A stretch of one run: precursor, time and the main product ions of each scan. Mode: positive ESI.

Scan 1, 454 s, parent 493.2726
137.132	149
163.073	207
175.111	178
192.080	137
193.124	228
203.179	232
206.186	166
211.093	162
212.133	191
235.121	162
241.042	170
303.107	158
337.289	182
371.174	195
395.883	141
396.992	187
413.323	999
414.326	576
415.327	153
425.299	158
438.781	174
453.385	182
455.298	174
460.303	224
460.806	149
466.343	149
474.792	178
491.338	381

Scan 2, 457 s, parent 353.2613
101.044	180
105.066	115
111.064	126
113.082	93
129.070	112
129.088	118
146.967	123
158.958	104
181.156	98
181.198	76
217.027	17
219.175	95
227.900	146
228.020	163
295.284	76
307.177	138
310.198	107
311.282	81
313.279	118
313.305	135
314.296	115
315.189	129
331.295	236
332.307	121
349.257	45
351.209	76
351.247	101
353.265	999

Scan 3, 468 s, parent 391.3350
177.117	526
194.800	389
195.123	999
211.043	463
212.195	694
213.112	683
227.182	200
283.200	189
291.126	620
325.269	442
326.691	63
329.286	336
353.290	452
366.798	242
373.307	452
375.293	305
384.401	526
387.855	305
389.224	484
389.263	305
389.723	189
389.750	221

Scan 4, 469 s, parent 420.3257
101.038	147
102.060	108
169.801	139
171.138	999
172.139	108
244.059	147
281.728	105
339.283	85
340.255	125
377.255	76
382.180	28
400.360	65
401.294	139
403.308	116
404.313	96
406.368	74
414.319	119
418.201	91
420.324	71

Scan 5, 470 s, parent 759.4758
107.085	826
259.957	768
271.169	787
305.025	999
306.176	961
307.173	672
352.209	691
353.926	787
355.260	768
365.119	980
370.899	999
399.266	787
411.355	961
442.183	826
481.361	826
494.333	807
497.418	768
504.255	730
556.306	672
556.409	845
594.374	749
648.888	672
682.417	711
691.468	711
734.128	768
756.443	864
757.414	787
757.435	672

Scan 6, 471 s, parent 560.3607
171.112	233
204.156	313
236.128	215
247.129	270
275.837	245
276.158	306
288.924	208
291.215	208
305.120	208
313.270	319
327.808	245
354.897	270
419.241	349
421.306	215
425.319	319
447.221	331
506.319	251
515.330	398
527.363	196
534.996	368
542.851	264
549.377	227
553.303	386
557.209	251
557.866	264
558.432	294
558.650	239
560.356	999

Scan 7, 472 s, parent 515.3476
119.086	202
135.933	148
137.063	109
179.096	148
211.804	144
242.932	101
307.208	105
309.277	105
370.298	140
384.421	97
391.344	132
423.124	97
424.255	140
439.680	284
445.286	175
453.323	97
471.231	167
484.457	136
501.332	109
501.452	121
512.337	132
512.999	82
513.297	233
513.364	276
513.509	202
515.353	999

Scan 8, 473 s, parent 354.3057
111.081	343
127.092	367
135.051	343
139.143	312
167.115	336
232.165	265
251.273	226
256.095	304
288.916	203
295.140	289
295.270	242
313.310	382
314.288	593
321.895	375
331.304	999
332.291	234
333.293	273
333.326	117
335.298	367
342.001	242
342.888	86
343.040	101
343.102	211
343.253	211
349.316	250
352.224	203
352.287	133

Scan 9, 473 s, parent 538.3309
94.890	219
123.079	300
199.158	287
227.131	225
242.173	219
273.981	312
284.283	256
309.272	231
327.144	293
372.257	275
413.258	219
426.303	293
427.183	319
432.278	219
493.382	368
495.328	212
514.560	281
514.993	300
515.320	999
515.988	356
522.296	262
523.365	306
527.357	262
534.672	275
535.368	219
536.317	237
536.828	219
538.337	849

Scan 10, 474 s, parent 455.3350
119.084	189
125.061	262
245.960	219
273.902	110
313.262	201
320.875	262
366.302	152
372.276	189
417.322	250
431.757	219
437.337	207
441.355	189
448.513	97
452.285	85
453.297	231
455.335	999

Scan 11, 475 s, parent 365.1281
110.089	744
128.958	646
185.963	979
208.997	294
243.149	999
244.153	568
244.757	411
287.880	333
342.384	862
358.730	157
360.156	353
363.310	725
363.386	490
365.126	627

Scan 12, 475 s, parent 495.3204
105.093	814
125.848	666
131.132	684
135.105	259
137.082	240
208.135	666
227.000	592
232.176	962
249.243	759
348.366	111
375.715	721
381.948	647
382.380	240
395.325	629
422.839	222
439.462	814
470.742	999
471.416	870
471.697	870
475.444	647
476.486	796
479.345	703
487.687	389
492.376	666
493.344	537
493.424	721
493.461	980
493.503	851

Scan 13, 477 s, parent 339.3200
97.976	144
134.099	163
139.150	167
163.186	223
172.171	209
195.219	135
213.212	153
214.236	125
227.179	242
270.308	139
301.217	149
303.373	190
337.174	999
337.278	181
337.698	135
337.753	121

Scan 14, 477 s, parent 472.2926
113.109	453
125.967	391
167.149	391
202.138	360
216.158	721
217.189	422
271.032	515
275.140	443
284.880	422
294.276	494
309.331	401
309.356	371
315.343	412
340.359	401
354.341	360
356.796	350
363.311	463
389.247	360
405.371	473
425.452	371
428.929	330
437.468	412
439.452	391
439.986	484
454.437	371
461.260	505
469.449	947
470.729	999

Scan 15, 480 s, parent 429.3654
90.976	287
95.086	257
119.087	279
122.997	287
147.122	294
157.099	264
158.968	397
165.160	309
203.119	279
214.271	419
226.946	272
240.183	294
253.193	338
257.186	375
301.197	301
311.297	264
313.249	558
318.918	272
331.262	345
359.215	999
365.137	301
393.341	345
395.217	279
411.355	323
412.363	367
427.304	309
427.366	272
429.370	948

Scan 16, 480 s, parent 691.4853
197.116	268
203.139	226
211.139	327
213.044	256
261.156	285
301.214	291
347.141	232
391.250	250
393.123	232
431.296	250
453.248	303
473.140	244
507.363	553
527.821	226
557.355	238
601.028	274
607.427	262
628.409	244
628.918	250
637.095	268
657.915	256
677.458	214
686.773	214
687.519	232
688.491	232
689.455	470
691.484	999
691.493	434

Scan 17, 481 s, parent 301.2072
86.900	67
104.077	174
123.117	147
138.157	219
143.819	98
178.166	232
227.108	138
239.191	129
240.161	120
240.242	223
240.757	67
257.239	161
258.196	112
258.252	999
258.327	98
259.254	183
260.886	210
276.260	219

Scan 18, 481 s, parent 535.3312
128.116	260
137.055	309
172.189	268
213.163	309
215.140	406
227.117	374
237.114	382
249.155	422
264.275	317
283.188	382
290.082	366
306.972	284
327.196	357
349.243	414
350.244	276
371.246	276
380.219	366
393.233	276
441.202	292
444.251	252
449.143	292
466.320	463
467.339	276
475.437	292
497.278	284
497.318	244
532.367	504
533.347	999

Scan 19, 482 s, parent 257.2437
109.116	356
125.146	308
131.106	301
159.139	226
167.146	335
183.138	472
219.208	226
223.071	205
237.224	233
240.155	329
241.192	198
257.246	999

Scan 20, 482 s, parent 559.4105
94.855	56
155.100	62
177.117	74
233.128	56
248.131	73
254.143	62
276.151	67
301.209	154
301.265	55
320.174	66
344.269	70
404.474	71
439.239	53
439.743	80
448.931	62
458.155	56
463.256	59
469.337	50
512.437	49
519.294	60
537.051	64
538.362	49
539.378	83
551.889	76
553.096	66
556.664	59
557.413	67
559.416	999

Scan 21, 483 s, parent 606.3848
133.085	47
201.166	53
252.161	62
271.146	50
291.130	50
297.251	82
321.175	62
326.217	60
331.142	66
369.300	52
388.844	63
409.263	50
427.385	60
469.406	55
479.252	66
521.374	49
537.342	59
540.349	67
540.845	52
553.372	53
586.000	49
595.419	49
602.799	73
603.441	435
603.912	205
604.159	66
604.443	181
606.389	999

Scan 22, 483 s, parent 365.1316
113.059	62
156.982	72
165.124	53
176.993	85
201.138	64
226.940	61
252.882	46
259.941	34
282.789	70
317.164	62
341.258	78
363.258	46
365.135	999

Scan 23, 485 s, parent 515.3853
117.067	83
171.104	101
200.969	106
211.119	130
243.116	101
246.143	91
256.041	76
285.237	142
315.168	96
339.279	103
344.760	128
366.261	123
371.307	98
395.226	125
423.330	96
446.758	123
448.063	86
459.250	91
463.363	86
485.344	110
485.585	108
505.383	96
507.358	169
507.850	86
509.369	81
512.658	79
513.379	79
515.391	999

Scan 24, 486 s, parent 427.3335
95.047	95
149.140	97
161.131	74
188.915	71
203.760	60
213.186	72
216.878	76
218.181	67
266.181	60
296.729	104
321.889	58
336.170	65
358.698	67
362.314	64
365.272	69
381.260	67
382.119	87
383.802	62
384.441	94
385.261	69
389.331	71
402.766	62
408.261	81
409.879	71
411.368	64
413.198	88
425.295	173
427.338	999

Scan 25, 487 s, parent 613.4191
119.091	88
123.081	84
145.103	96
162.070	100
199.094	160
203.022	111
213.110	84
236.042	76
255.226	86
263.128	103
323.326	82
328.233	90
331.229	80
359.172	78
367.134	105
396.365	86
403.190	86
425.350	92
427.377	84
463.204	82
526.956	78
530.301	82
540.336	129
545.339	82
568.755	84
610.437	96
611.662	129
613.426	999

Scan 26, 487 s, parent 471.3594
121.102	220
173.130	198
213.165	159
251.034	198
320.822	263
324.257	148
363.156	230
368.287	269
373.184	104
383.279	165
394.358	220
425.257	291
425.298	66
438.026	49
451.343	137
453.345	230
468.376	187
469.340	280
469.368	198
471.360	999

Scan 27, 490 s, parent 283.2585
107.088	734
108.958	468
121.104	765
137.129	609
139.117	562
142.119	640
151.149	827
163.148	999
177.165	609
181.110	421
181.164	468
204.113	734
204.858	500
210.194	546
215.201	702
219.202	453
247.235	359
248.228	484
255.933	531
265.253	375
266.252	219

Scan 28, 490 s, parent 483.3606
84.022	185
93.071	222
109.064	185
110.101	230
125.094	167
142.167	163
144.079	190
171.109	190
227.125	312
239.239	185
259.771	122
287.048	208
333.185	145
342.031	136
378.412	145
384.894	163
411.319	213
415.763	136
426.990	199
441.138	113
452.302	172
461.864	172
462.134	199
467.786	131
481.047	154
481.248	222
481.351	999
481.824	258

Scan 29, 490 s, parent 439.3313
171.114	167
196.103	160
208.001	99
228.156	209
232.126	194
249.186	213
260.998	84
327.235	308
372.204	91
382.341	95
391.419	137
394.224	122
395.929	65
399.262	91
401.349	129
407.357	163
408.478	198
421.284	99
423.243	175
424.760	110
432.908	80
437.330	277
437.409	140
437.780	76
439.337	999

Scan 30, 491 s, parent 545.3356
125.065	100
209.125	129
233.083	95
263.118	34
266.045	124
289.106	109
301.231	95
323.197	90
327.242	122
339.276	75
339.305	92
401.302	61
415.350	61
418.263	53
428.880	80
469.376	66
474.834	90
476.309	58
505.361	109
515.329	83
517.192	63
524.369	63
529.380	87
540.683	122
543.364	70
543.413	309
543.834	112
545.342	999

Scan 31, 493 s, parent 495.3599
140.067	94
149.139	147
174.090	122
184.936	103
209.111	147
211.211	106
221.116	113
226.943	169
307.205	169
317.079	141
372.297	94
381.294	301
382.295	313
383.306	97
407.240	113
413.320	97
423.981	91
444.359	106
455.279	91
456.300	157
465.409	185
476.348	141
477.352	122
484.773	141
492.346	138
493.334	100
493.381	100
495.364	999

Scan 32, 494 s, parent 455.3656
144.055	120
161.098	204
184.028	139
186.113	125
191.146	125
194.098	171
199.136	130
208.837	55
239.240	130
293.270	143
313.267	116
313.319	92
345.163	185
371.245	199
394.315	157
411.125	102
413.368	120
424.010	116
437.455	264
439.351	157
453.328	125
453.379	166
455.369	999

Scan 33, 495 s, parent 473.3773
124.901	205
143.113	133
151.147	224
191.181	138
203.130	214
217.140	395
231.175	185
239.234	342
250.174	152
268.962	152
270.983	214
301.165	157
313.267	262
314.264	166
319.231	162
332.292	171
391.668	176
419.310	190
431.312	214
435.343	219
455.258	171
455.374	999
456.389	128
457.367	200
458.752	176
470.386	162
471.300	185
471.358	371

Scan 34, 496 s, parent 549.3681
176.033	478
197.097	492
201.166	492
209.169	840
291.236	550
292.221	246
305.287	478
307.984	999
356.805	550
365.135	594
371.242	391
381.276	724
386.235	492
405.335	333
419.225	579
421.322	377
475.307	623
485.384	449
486.911	579
508.341	449
539.832	464
546.382	579
546.703	362
546.861	377
547.075	478
547.363	565
547.429	695
547.722	261

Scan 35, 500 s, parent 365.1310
182.127	94
226.943	80
243.103	75
284.891	43
311.255	51
326.303	84
332.876	106
343.719	90
362.242	35
363.243	75
365.135	999

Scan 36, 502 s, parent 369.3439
123.117	889
133.097	500
134.102	281
135.113	655
158.978	562
161.131	624
163.148	702
169.071	484
171.096	546
173.138	999
175.145	733
190.171	640
201.169	453
203.178	468
217.195	515
220.223	811
229.198	453
235.248	546
247.233	453
287.272	624
288.798	546
303.148	500
324.803	406
349.306	500
367.148	671
367.222	655
367.314	624
367.340	375

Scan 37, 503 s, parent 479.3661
188.117	406
202.946	234
223.101	148
223.130	351
313.316	258
347.297	312
349.336	226
368.092	148
441.377	219
442.775	507
443.299	242
454.660	273
463.403	414
463.445	297
465.392	336
473.564	320
476.335	492
476.371	234
477.314	390
477.350	242
477.392	476
479.362	999

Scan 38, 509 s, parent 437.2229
189.188	877
226.940	999
252.875	815
255.089	734
264.204	632
298.872	713
301.058	672
312.312	245
320.865	632
336.316	795
371.184	713
390.238	448
391.297	999
412.211	571
417.359	632
419.364	713
435.222	530
435.313	693
435.347	754
435.387	815

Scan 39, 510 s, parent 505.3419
109.099	434
182.939	810
218.920	547
227.177	565
249.111	509
301.211	622
324.910	603
347.193	792
368.967	339
371.146	641
396.020	377
397.658	999
437.234	622
438.225	792
439.222	754
449.337	659
458.684	848
458.824	377
461.343	697
479.965	999
485.370	584
487.332	641
499.948	490
502.354	603
503.225	434
503.330	961
503.344	584
503.827	415

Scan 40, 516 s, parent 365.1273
96.007	773
112.137	924
117.956	660
127.034	735
158.965	735
202.252	641
203.863	452
206.824	113
226.956	603
229.132	829
247.074	547
259.907	377
259.964	396
260.029	358
260.151	377
269.250	754
289.283	584
294.919	358
294.947	999
331.328	113
335.209	660
361.713	509
363.172	697
363.286	735

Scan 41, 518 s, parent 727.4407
224.115	106
225.132	101
227.192	123
245.128	123
268.965	98
295.154	109
362.932	128
423.366	112
430.262	106
592.804	177
593.870	112
640.429	98
642.410	199
662.276	112
663.474	117
678.416	139
691.925	115
717.464	117
719.214	123
723.459	109
724.133	158
724.468	191
724.516	115
724.985	106
725.502	126
727.448	999

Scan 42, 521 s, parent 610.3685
203.144	83
217.153	97
265.191	105
357.187	115
403.349	119
411.367	128
419.293	103
437.350	97
441.347	88
444.782	90
474.391	85
477.347	88
488.875	99
526.311	92
529.402	94
574.217	94
574.331	97
575.395	103
576.386	999
576.884	528
577.396	312
577.751	94
578.395	132
593.879	97
607.388	162
607.896	112
608.426	97
610.371	128

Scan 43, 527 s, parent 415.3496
107.084	182
115.047	139
131.084	213
133.101	169
145.098	152
170.110	178
176.977	182
206.028	122
236.942	221
239.190	239
285.244	248
330.292	156
361.368	213
369.349	161
391.333	56
397.356	165
399.342	52
412.351	143
413.301	282
413.356	274
415.353	999

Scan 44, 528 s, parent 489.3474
141.051	89
216.922	64
218.914	58
227.831	56
233.112	180
233.286	85
318.900	85
319.149	70
321.164	54
337.401	35
360.333	50
380.017	29
446.796	52
451.372	60
457.346	81
468.144	54
471.370	73
477.992	64
478.845	58
483.990	48
486.348	72
486.884	41
487.314	64
487.376	81
489.353	999

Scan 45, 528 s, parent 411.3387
100.076	547
141.087	999
141.162	697
189.156	509
205.052	603
221.768	264
247.245	679
268.926	471
273.024	528
315.182	697
341.314	811
366.963	603
367.378	113
378.122	283
403.330	697
409.340	547

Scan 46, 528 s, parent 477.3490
95.090	135
160.180	125
184.891	92
207.107	95
338.419	82
338.957	95
361.319	85
362.220	115
409.320	72
420.664	95
427.246	85
444.303	115
444.418	118
444.796	43
451.389	145
457.320	89
458.342	118
458.377	76
465.855	46
475.246	82
475.325	135
475.363	85
475.437	131
477.353	999

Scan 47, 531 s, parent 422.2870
107.088	368
109.101	431
111.123	568
119.091	421
137.096	547
177.131	505
189.128	337
189.167	379
193.162	536
196.086	662
201.155	505
203.195	452
205.152	452
226.949	337
258.035	452
273.258	505
299.230	400
310.251	368
313.256	400
327.266	904
328.269	463
337.284	368
339.266	547
352.920	379
381.314	421
402.359	421
412.850	536
422.290	999

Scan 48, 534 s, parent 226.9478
116.985	232
158.965	999

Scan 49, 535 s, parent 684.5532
124.954	611
145.067	458
168.859	513
240.923	569
253.284	625
315.150	458
362.943	458
368.157	583
411.347	527
413.105	555
431.195	555
455.296	569
467.364	527
517.346	486
571.287	500
605.357	888
613.346	569
649.431	777
660.408	583
663.403	652
664.434	555
665.640	500
667.527	736
667.567	472
681.223	833
681.555	625
682.767	500
684.561	999

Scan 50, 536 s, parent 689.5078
179.074	115
262.140	74
265.126	72
281.123	94
308.154	72
352.893	81
359.843	81
361.238	81
378.287	85
482.221	85
488.871	87
505.243	106
556.944	83
619.745	117
620.052	81
634.052	96
644.276	83
664.073	108
667.998	85
685.686	91
686.445	145
686.829	117
686.968	106
687.452	134
687.746	121
687.819	96
687.944	85
689.511	999

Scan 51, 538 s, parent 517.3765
216.927	688
226.951	934
230.042	590
231.145	622
252.863	410
261.146	442
261.184	246
292.864	688
311.943	606
313.827	901
332.923	475
365.949	655
379.974	262
382.710	164
442.703	98
448.809	410
481.711	197
497.450	377
515.346	999
515.415	622

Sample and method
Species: Homo sapiens
MS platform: maXis
Preparation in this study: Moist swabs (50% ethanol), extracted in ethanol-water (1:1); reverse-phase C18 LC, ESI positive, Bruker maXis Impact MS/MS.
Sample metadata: method: electrospray ionization (positive), C18 reverse phase, maXis Impact; extract: ethanol-water (1:1); clinical group: healthy; material: skin swab
Dataset: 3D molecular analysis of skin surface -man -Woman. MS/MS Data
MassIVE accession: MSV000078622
